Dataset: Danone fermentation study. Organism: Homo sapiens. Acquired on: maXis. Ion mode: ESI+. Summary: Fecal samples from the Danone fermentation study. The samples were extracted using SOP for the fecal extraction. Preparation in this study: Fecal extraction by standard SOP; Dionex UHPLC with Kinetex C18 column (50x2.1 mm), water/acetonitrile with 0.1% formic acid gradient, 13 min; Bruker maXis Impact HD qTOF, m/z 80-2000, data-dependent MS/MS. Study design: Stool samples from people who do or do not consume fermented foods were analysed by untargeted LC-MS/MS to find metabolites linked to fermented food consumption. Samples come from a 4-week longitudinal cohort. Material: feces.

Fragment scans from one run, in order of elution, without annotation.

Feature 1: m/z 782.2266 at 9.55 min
strong (>30%): 90.9765 115.0733 158.9634 226.9552 408.2589 447.9012 679.4598 764.1923 764.5254 764.7328 764.8705 765.1777 779.5240 782.2261
medium (5-30%): 99.0811 494.2937 525.3391 633.1551 778.7632 780.5219

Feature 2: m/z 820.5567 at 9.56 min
strong (>30%): 820.5535
medium (5-30%): 216.9302 226.9540 264.1843 764.2057 764.5272 764.8730 765.1979 798.0557 817.0440 818.0786 818.5682 818.5912 818.7203
weak (<5%): 158.9669 488.8625 533.4286 535.4366 566.8906 685.5051 745.9672 786.0330 786.5032 793.5484 796.2020 805.5766 816.5729 817.6964

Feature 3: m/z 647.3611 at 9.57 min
strong (>30%): 337.1047 629.0950 647.3603
medium (5-30%): 89.0612 90.9754 157.0473 158.9620 184.8924 226.9523 227.9537 280.8706 313.1699 338.0992 349.1865 357.0502 373.9297 480.9904 557.8105 572.6600 611.3844 623.4702 628.0718 628.7744 629.2658 629.4402 629.7599 645.3857 645.7957

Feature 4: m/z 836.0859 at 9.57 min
strong (>30%): 158.9637 226.9520 362.9213 783.8751 836.0779
medium (5-30%): 157.1038 175.1354 242.2817 285.8136 302.2088 345.2430 430.9144 498.8973 525.3559 553.3685 566.8923 612.4262 634.8784 702.8713 782.8614 783.5272 784.2083 803.5050 832.5993 832.6572 833.2262 833.5513 833.6326

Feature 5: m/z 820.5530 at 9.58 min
strong (>30%): 820.5539
medium (5-30%): 215.1572 226.9534 764.1862 764.5300 764.8746 797.5551 817.5590 817.7005 818.0697 818.5870
weak (<5%): 137.1071 352.8035 379.9154 437.3023 447.9025 533.4272 751.5251 765.1889 767.9155 768.5259 787.0532 798.0381 816.0760 816.5021 816.5540 817.9078 818.7143

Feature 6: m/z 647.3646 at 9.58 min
strong (>30%): 337.1012 628.7584 629.1033 647.3669
medium (5-30%): 116.0772 181.0786 184.8883 190.9160 226.9500 338.1033 372.0881 379.0606 392.9820 459.0155 471.2878 500.8171 503.3075 514.9073 611.0385 612.3094 623.7598 629.2169 629.4325 629.5155 629.7214 644.2009 645.4656 645.5544

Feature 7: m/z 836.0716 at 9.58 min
strong (>30%): 226.9516 362.9258 836.0798
medium (5-30%): 87.0440 117.0901 158.9625 286.8576 344.9114 420.8745 430.9123 498.9084 525.3439 530.8489 566.8870 634.8789 702.8496 725.1489 782.8530 783.5206 783.8405 784.2000 803.3717 821.8168 831.9989 832.3763 832.7454 833.2443 834.5594

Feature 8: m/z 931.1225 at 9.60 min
strong (>30%): 931.1283
medium (5-30%): 216.9212 226.9516 362.9249 902.0845 907.6083 908.1193 928.1503 929.1635
weak (<5%): 117.0893 158.9632 175.1308 227.9572 252.8781 313.1972 388.8509 556.8616 598.8330 739.3088 794.4956 886.6378 901.6072 908.5537 908.6320 911.6415 927.6814 928.6487 929.5836

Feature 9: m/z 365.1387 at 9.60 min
strong (>30%): 365.1367
medium (5-30%): 90.9762 158.9651 226.9523
weak (<5%): 101.0721 153.0871 158.9034 162.9982 175.1047 182.8707 182.8933 184.8893 193.8139 252.8684 271.8905 294.9588 333.1352 363.1492 363.2504

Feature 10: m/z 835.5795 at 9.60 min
strong (>30%): 226.9501 835.5790
medium (5-30%): 158.9633 362.9256 430.8936 430.9157 496.3268 498.9037 554.3600 566.8843 702.8575 783.5436 783.8774 784.2087 827.4110 833.5731
weak (<5%): 175.1326 227.0110 248.1634 302.1960 438.2995 603.4131 676.3568 756.5489 783.1153 785.2294 815.0437 833.8866

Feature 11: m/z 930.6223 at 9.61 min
strong (>30%): 930.6219
medium (5-30%): 226.9510 907.6182 908.1214 928.1460 928.6495
weak (<5%): 87.0444 216.9204 233.1782 252.8753 362.9314 482.9442 615.5755 624.8505 679.4645 692.8104 760.8292 795.5054 836.5733 849.5366 901.5960 902.0945 902.5951 908.6159 909.1114 921.6050 928.2992 929.0481

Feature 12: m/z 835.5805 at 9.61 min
strong (>30%): 226.9516 835.5808
medium (5-30%): 90.9765 158.9632 243.9347 362.9267 430.9051 498.8941 566.9033 702.8652 702.9032 783.5444 783.8851 784.2017 784.5461 831.8986 832.5526 833.1119 833.2320
weak (<5%): 177.0141 216.9203 264.1873 286.9242 345.2352 699.4863 783.2006 831.6044 833.5908

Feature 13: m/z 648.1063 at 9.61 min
strong (>30%): 337.1032 628.7656 646.4308 648.1102
medium (5-30%): 157.0997 167.1401 184.9151 199.1363 226.9532 311.9337 338.1041 341.0186 362.9360 410.8546 462.9895 483.3274 611.9086 628.7003 629.0939 629.3891 629.4287 645.3881 645.4934 646.0044
weak (<5%): 371.2419 628.6058

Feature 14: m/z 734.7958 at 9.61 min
strong (>30%): 158.9634 226.9507 362.9236 430.9154
medium (5-30%): 117.0913 132.9869 198.0884 294.9346 310.9190 344.7660 382.3649 498.9098 583.0706 631.4009 633.3330 663.7823 666.8289 677.5089 689.4944 691.7255 698.4637 698.9525 713.1328 717.6445 727.1323 730.8533 731.5173 732.8229

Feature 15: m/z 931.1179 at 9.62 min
strong (>30%): 931.1202
medium (5-30%): 226.9504 907.6128 908.1229 928.1438 929.1478
weak (<5%): 87.0461 158.9630 175.1320 203.1251 216.9214 252.8773 359.1978 420.8820 550.2532 587.5449 649.4348 760.8439 788.7856 794.8004 873.1645 879.0822 885.1108 902.0855 902.6168 908.6151 928.2411 928.6429

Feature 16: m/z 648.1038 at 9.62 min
strong (>30%): 337.1027 648.1065
medium (5-30%): 87.0434 216.9170 226.9500 242.9224 243.9413 267.1715 294.6868 335.1877 338.1047 379.9164 397.7658 447.8785 575.3306 603.4329 612.3749 612.9083 627.4192 628.4114 628.7646 628.9520 629.1017 629.4356 629.7498 645.4390 646.4310 646.5002

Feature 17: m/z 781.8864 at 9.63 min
strong (>30%): 226.9482 779.5117 781.8749
medium (5-30%): 87.0425 90.9795 233.1761 267.1747 345.2241 430.9078 438.7925 447.2810 496.3319 496.8277 554.3688 680.4686 764.2006 777.5274 778.0339 778.1758

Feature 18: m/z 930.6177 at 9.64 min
strong (>30%): 930.6193
medium (5-30%): 907.6224 908.1196 928.1456 928.6531
weak (<5%): 87.0417 158.9669 216.9220 226.9477 352.8911 362.9248 430.9186 533.3312 624.8470 626.8519 760.8182 879.6000 880.5955 880.9645 894.0984 901.5944 902.1014 908.5649 908.6245 909.1201 927.7269 928.0695 928.3195

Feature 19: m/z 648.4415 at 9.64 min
strong (>30%): 337.1021 648.4419
medium (5-30%): 90.9763 117.0901 158.9639 226.9513 338.1115 611.3828 617.4044 628.4094 628.7622 629.0867 645.4403 646.4321 646.7664 646.9322
weak (<5%): 81.0295 233.1709 270.9845 293.7001 301.1473 514.3907 532.7623 612.3597 628.0723 628.5846 641.0978 645.8531

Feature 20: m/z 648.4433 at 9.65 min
strong (>30%): 337.1049 648.4399
medium (5-30%): 226.9528 338.1068 628.4156 628.7529 629.0981 646.4297 646.9330
weak (<5%): 117.0843 158.9635 175.1325 184.8868 227.9592 243.9373 362.9141 400.2239 430.9294 447.9004 529.2593 605.1632 609.4168 612.4242 623.5517 629.4249 643.4565 645.5031 646.3583

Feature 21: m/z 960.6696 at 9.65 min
strong (>30%): 930.6201 931.1288 960.6663
medium (5-30%): 216.9241 218.9297 226.9523 243.9436 337.1156 352.8042 878.6070 908.1188 931.0541 931.6252 932.1247 938.6735 958.0118 958.1813 958.3895 958.6866
weak (<5%): 256.2405 396.9711 412.9859 844.0794 888.9032 891.6470 942.8150 958.3256 959.1675

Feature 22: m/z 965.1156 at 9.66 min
strong (>30%): 930.6212 931.1210 931.6231 960.6659 961.1680 961.6637 962.1714
medium (5-30%): 158.9648 171.0691 216.9277 226.9516 430.9088 907.6168 931.5312 932.1476 932.6345 933.1383 938.6609 960.1896 961.3113 961.7628 962.6559
weak (<5%): 252.8777 352.8940 362.9337 456.8587 823.6677 928.8218

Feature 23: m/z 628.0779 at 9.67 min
strong (>30%): 226.9497 628.0765
medium (5-30%): 81.0309 90.9784 158.9635 216.9238 358.9429 613.0656 625.3962 625.9022
weak (<5%): 197.9684 200.9447 229.1182 311.8808 335.1824 358.3973 359.2429 388.8609 399.2237 505.3280 515.3349 612.7563 612.9219 613.4308 623.6779 625.3100 625.3379 625.5106

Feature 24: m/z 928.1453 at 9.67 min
strong (>30%): 226.9503 907.6131 908.1158 908.6263 928.1411
medium (5-30%): 87.0444 90.9775 99.0822 216.9174 243.9411 252.8761 264.1902 294.9334 362.9284 475.2988 533.3446 587.5450 649.4137 651.8562 784.5429 878.6016 879.0955 885.1317 907.5222 908.2413 909.1293 924.8621 925.6334

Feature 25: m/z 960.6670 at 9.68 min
strong (>30%): 226.9511 960.6648
medium (5-30%): 930.6185 931.1260 931.6239 939.3376 958.7001
weak (<5%): 158.9634 216.9250 226.9080 295.0219 418.8479 420.8794 430.9058 624.8341 802.5516 822.5590 873.5823 908.1235 908.5985 931.0435 932.1179 932.5019 932.6246 938.9944 957.6481 957.6946 958.1844

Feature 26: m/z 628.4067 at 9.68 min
strong (>30%): 226.9519 628.4116
medium (5-30%): 90.9760 158.9630 365.1413 438.2925 612.5286 613.1760 618.9355 625.4056 625.6364 625.9080 626.4531
weak (<5%): 87.0412 117.0907 124.0811 316.2055 317.1476 326.0018 326.8830 356.2333 392.8884 613.3895 623.5959 626.5236

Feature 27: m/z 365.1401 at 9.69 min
strong (>30%): 365.1358
medium (5-30%): 90.9764 158.9639 226.9499
weak (<5%): 159.9659 160.9675 161.0197 176.1090 176.9684 182.8901 184.8896 185.9024 208.0600 223.1016 227.9527 229.0388 229.8590 252.1185 252.8553 252.8796 296.0949 345.1896 363.1823 363.2431

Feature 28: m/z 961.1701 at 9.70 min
strong (>30%): 961.1698
medium (5-30%): 226.9502 930.6166 931.1297 931.6265 958.1926 959.2022 959.6520
weak (<5%): 158.9668 352.7995 362.9210 420.8878 503.3324 548.7406 624.8469 873.0782 886.5805 907.6107 916.5033 926.2963 931.4609 938.6677 938.9944 957.3235 957.6755 958.3411 958.6797 958.7307

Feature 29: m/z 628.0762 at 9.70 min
strong (>30%): 226.9537 628.0765
medium (5-30%): 80.9514 82.9458 87.0434 90.9753 158.9618 168.0704 216.9320 294.9412 311.2979 316.2014 420.8878 584.3600 605.7412 625.3299 625.9007
weak (<5%): 257.1634 318.0323 337.1019 375.9451 388.8521 488.9282 502.9875 585.4246 589.4363 625.5023 626.3387

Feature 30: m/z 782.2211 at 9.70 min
strong (>30%): 87.0441 101.0972 226.9532 389.2491 447.2884 467.3066 496.3273 525.3516 763.0120 764.1931 764.5079 778.4980 779.5197 780.5330 782.2143
medium (5-30%): 350.8980 612.9258 762.5057

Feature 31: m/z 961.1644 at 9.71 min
strong (>30%): 961.1645
medium (5-30%): 226.9507 930.6191 931.1133 931.6010 958.1870 958.6678 958.7142 959.6550
weak (<5%): 90.9777 216.9219 362.9146 420.8788 624.8599 753.7413 795.5440 873.5733 931.5525 932.1215 938.6312 956.3586 956.6096 956.9724 957.6334 958.3166 959.1664 959.4811 959.5606

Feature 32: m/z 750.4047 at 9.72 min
strong (>30%): 226.9513 709.3826 710.3801 711.3824
medium (5-30%): 158.9568 162.9978 177.0159 215.1388 219.0947 243.9369 270.9773 362.9236 379.9129 473.1546 606.2919 631.4363 653.3087 670.4667 679.2589 681.9789 693.3398 712.3763 730.6909 747.4760 747.8320 748.4828 748.5444
weak (<5%): 462.9873

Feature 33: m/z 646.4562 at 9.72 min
strong (>30%): 337.1026
medium (5-30%): 226.9456 233.1711 243.9351 273.1846 305.8866 363.9212 409.7673 448.8707 480.8529 590.4062 618.9197 619.6179 634.4566 642.4168 643.4074 643.5034 644.4540

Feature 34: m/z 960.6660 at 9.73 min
strong (>30%): 960.6628
medium (5-30%): 226.9509 930.6224 931.1296 931.6318 958.1802
weak (<5%): 81.0305 158.9621 216.9242 302.2139 313.2039 337.1070 354.8920 362.9226 558.8487 657.8553 660.7900 879.5620 907.6237 909.1079 932.0978 940.9751 957.1660 957.3228 957.6713 958.3379 958.6945 959.0120

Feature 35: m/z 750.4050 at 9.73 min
strong (>30%): 709.3854 710.3818 711.3776
medium (5-30%): 175.0301 343.2184 430.9077 489.1581 653.3299 693.3395 696.3462 701.4909 712.3807 713.3793 747.4799
weak (<5%): 145.0235 158.9667 219.0915 226.9514 344.9350 353.2278 523.2431 656.3192 660.4083 695.3337 696.4572 711.4562 748.2576 748.4842

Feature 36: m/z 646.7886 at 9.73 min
strong (>30%): 226.9513 337.1040
medium (5-30%): 81.0695 175.1323 215.1446 243.9381 267.1769 447.2973 487.3112 496.3375 597.1523 628.8128 640.7877 641.1077 643.4576 646.7834

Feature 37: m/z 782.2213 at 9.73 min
strong (>30%): 226.9514 305.8681 779.5240 782.2168
medium (5-30%): 90.9768 389.2519 495.3231 496.8536 505.3435 506.3286 679.4552 764.1801 777.8652 778.1561 779.0366 779.6547 780.5130

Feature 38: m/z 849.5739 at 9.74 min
strong (>30%): 849.5771
medium (5-30%): 158.9640 203.1276 216.9160 226.9490 242.9094 456.2831 560.6840 641.9263 671.9450 747.4945 805.5229 814.5454 815.0439 820.7499 821.0523 826.5667 827.5807 842.7101 845.5597 845.9149 846.0811 846.5732 846.6356 847.2169 847.4880 847.6164
weak (<5%): 158.9881

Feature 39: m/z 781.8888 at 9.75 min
strong (>30%): 87.0442 117.0896 226.9521 380.2373 380.7458 384.4695 409.2692 467.3113 505.3299 612.4178 700.4804 737.5110 738.4999 764.1837 764.5407 778.5320 779.5005 781.8836

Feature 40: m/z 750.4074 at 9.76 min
strong (>30%): 709.3796 710.3790 711.3793
medium (5-30%): 693.3539 694.3530 695.3429 712.3799 747.4781
weak (<5%): 87.0421 90.9784 158.9641 191.1409 216.9198 219.0940 226.9480 271.0713 387.2130 447.9092 471.1511 489.1851 696.3473 709.2795 711.3104 713.3781 726.4814 730.8395 748.5212 750.4007

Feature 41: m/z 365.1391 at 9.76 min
strong (>30%): 365.1351
medium (5-30%): 90.9767 226.9518
weak (<5%): 91.0570 91.9782 92.9790 126.9673 129.9820 158.9667 159.9673 161.0131 184.8868 227.2360 228.9478 252.8731 319.2196 363.2292 363.2906

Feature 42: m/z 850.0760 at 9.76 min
strong (>30%): 850.0808
medium (5-30%): 158.9629 216.9177 226.9503 797.5483 814.5399 815.5441 826.5655 827.0721 847.2502 847.6039 847.9315
weak (<5%): 101.0997 168.9916 318.0054 327.1792 362.9351 379.9127 430.9017 476.7243 574.7435 779.5028 805.5269 805.7619 814.4786 824.1891 830.5540 848.1083

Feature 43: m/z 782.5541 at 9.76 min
strong (>30%): 99.0809 226.9517 389.2474 779.5223 780.5107 782.5482
medium (5-30%): 244.1659 305.8775 325.2143 331.2317 409.2673 525.8491 554.3705 563.3751 779.5860

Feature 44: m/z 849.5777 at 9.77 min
strong (>30%): 849.5756
medium (5-30%): 158.9535 226.9520 805.5353 816.0435 826.5638 827.0620 827.5786 845.5707 846.4417 847.1072 847.2565 847.5984
weak (<5%): 90.9772 206.1354 235.1683 320.8594 353.8894 438.1897 462.9218 557.8688 743.6583 784.5365 799.0364 814.5603 815.0216 815.5634 845.0867

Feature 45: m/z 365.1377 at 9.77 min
strong (>30%): 365.1352
medium (5-30%): 90.9768 158.9631 226.9535
weak (<5%): 129.9832 158.9236 159.9689 161.0176 185.8842 205.0045 210.8822 227.9597 243.1124 252.8605 298.9755 322.9643 363.1795 363.2459

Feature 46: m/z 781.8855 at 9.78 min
strong (>30%): 117.0926 186.1245 226.9510 362.9164 389.2500 438.2781 447.2871 467.2978 469.3217 525.3606 583.3893 583.9195 737.5070 739.5070 763.5040 779.4989 781.8830

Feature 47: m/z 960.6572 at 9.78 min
strong (>30%): 960.6635
medium (5-30%): 226.9525 937.1405 957.6694 958.1844
weak (<5%): 87.0457 90.9778 175.1381 216.9259 320.8561 362.9289 437.1920 488.8614 626.8404 679.4796 908.1193 930.6315 936.6512 937.6345 938.1292 938.6381 956.3609 957.1601 958.3430 958.3791 958.6046 958.6973 958.9558

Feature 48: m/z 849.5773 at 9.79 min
strong (>30%): 849.5820
medium (5-30%): 158.9651 216.9218 226.9510 243.9424 556.8469 783.8546 815.0338 827.0547 827.5698 845.0787 845.5729 846.0785 846.9011 847.1247 847.2459
weak (<5%): 122.9813 173.0213 200.9536 313.1956 447.9047 453.9330 784.2115 805.5176 832.3893 840.3913 847.5873 847.6725

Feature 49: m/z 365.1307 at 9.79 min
strong (>30%): 90.9773 158.9631 226.9507
medium (5-30%): 91.9802 129.9884 182.8898 226.9057 227.9606 252.8724 338.9622 363.2471 363.2773
weak (<5%): 162.9960 184.8768 231.1059 265.0793 295.0839 296.9895 308.1468 363.0778 363.1766

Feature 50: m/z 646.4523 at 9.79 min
strong (>30%): 81.0303 158.9635 226.9491 337.1028 438.2828
medium (5-30%): 87.0426 117.0926 175.1317 176.1368 215.1481 247.8311 267.1778 287.1871 322.1993 338.1172 583.1959 611.8992 612.4125 619.4016 621.4265 641.3961

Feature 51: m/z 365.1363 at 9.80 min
strong (>30%): 365.1350
medium (5-30%): 90.9768 158.9643 226.9510
weak (<5%): 105.0320 108.9894 161.0123 162.0193 162.9965 176.9726 184.8897 187.8909 224.9758 227.0315 228.9557 243.0891 247.7721 252.8773 252.8973 270.8932 276.0893 311.8678 320.8502 322.9893 362.2520 362.8989 363.2082 363.2489
